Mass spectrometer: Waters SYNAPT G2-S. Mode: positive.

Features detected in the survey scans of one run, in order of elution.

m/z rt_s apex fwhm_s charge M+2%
217.105 276 4.2e2 10 - -
171.149 276 3.4e2 1 - -
170.128 277 2.7e2 1 - -
214.954 278 2.6e2 1 - -
170.130 278 2.4e2 6 - -
197.128 278 2.2e2 2 - -
183.112 278 3.0e2 1 - -
210.112 278 2.3e2 1 - -
136.061 279 2.8e2 1 - -
126.022 279 2.4e2 2 - -
210.110 279 2.7e2 1 - -
111.092 280 3.4e2 4 - -
795.126 280 2.3e2 1 - -
256.964 280 5.1e2 7 - -
767.118 280 3.3e2 3 1 31
183.114 281 2.6e2 6 - -
128.954 285 2.4e2 2 - -
150.113 285 3.7e2 1 - -
111.092 285 3.8e2 3 - -
214.955 285 3.1e2 3 - -
170.129 286 2.6e2 1 - -
240.986 286 2.3e2 3 - -
149.023 286 3.0e2 1 - -
767.113 287 2.7e2 4 - -
429.043 288 2.2e2 1 - -
171.149 288 2.6e2 2 - -
445.547 290 3.2e2 8 - -
385.561 290 4.9e2 2 - -
256.963 290 4.0e2 13 - -
553.596 290 3.0e2 2 - -
424.067 291 4.4e2 4 - -
862.085 291 3.9e2 2 - -
461.516 291 2.6e2 8 - -
868.100 291 4.6e2 3 - -
434.552 291 4.6e2 3 - -
885.081 292 3.4e2 5 - -
365.104 292 2.8e2 5 - -
183.112 293 3.7e2 7 - -
869.106 295 3.9e2 10 - -
855.627 295 2.3e2 7 - -
